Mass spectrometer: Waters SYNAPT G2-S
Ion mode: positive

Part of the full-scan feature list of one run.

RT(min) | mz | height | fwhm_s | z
7.50 | 196.0830 | 3.3e3 | 12 | -
7.50 | 292.2016 | 2.0e3 | 37 | -
7.50 | 176.8750 | 1.5e3 | 49 | -
7.50 | 453.2089 | 1.4e3 | 70 | -
7.50 | 182.0808 | 1.0e3 | 20 | -
7.50 | 194.1550 | 1.0e3 | 15 | -
7.50 | 371.2294 | 7.9e2 | 40 | -
7.50 | 673.3366 | 5.8e2 | 40 | -
7.58 | 150.0221 | 2.1e3 | 17 | -
7.77 | 813.0261 | 4.9e3 | 20 | -
7.77 | 479.2602 | 2.3e3 | 12 | -
7.77 | 611.1777 | 9.6e2 | 53 | -
7.77 | 613.1564 | 7.5e2 | 25 | -
7.77 | 327.2011 | 6.1e2 | 29 | -
7.77 | 537.1629 | 4.1e2 | 37 | -
7.85 | 273.0171 | 6.4e3 | 16 | -
7.85 | 791.0439 | 6.3e3 | 24 | -
7.85 | 795.0553 | 5.7e3 | 16 | -
7.85 | 523.0459 | 5.7e3 | 16 | -
7.85 | 148.0041 | 5.4e3 | 16 | -
7.85 | 318.1905 | 4.5e3 | 16 | -
7.85 | 244.1112 | 4.0e3 | 16 | -
7.85 | 797.0536 | 1.9e3 | 20 | -
7.85 | 270.0082 | 1.2e3 | 12 | -
7.85 | 303.2325 | 1.0e3 | 36 | -
7.85 | 590.3137 | 7.5e2 | 20 | -
7.91 | 208.1695 | 4.7e3 | 50 | 1
7.91 | 169.0970 | 1.0e3 | 24 | -
7.91 | 760.3793 | 6.0e2 | 25 | -
7.97 | 358.2517 | 7.6e3 | 41 | 1
7.97 | 282.0665 | 6.2e3 | 16 | -
7.97 | 178.1439 | 2.6e3 | 33 | -
7.97 | 361.3654 | 2.1e3 | 50 | -
7.97 | 290.2069 | 2.0e3 | 29 | -
7.97 | 439.1003 | 1.9e3 | 37 | -
7.97 | 272.1963 | 1.6e3 | 34 | -
7.97 | 686.2089 | 1.3e3 | 25 | -
7.97 | 562.3219 | 1.3e3 | 21 | -
7.97 | 321.1303 | 1.1e3 | 37 | -
7.97 | 721.5024 | 1.0e3 | 20 | -
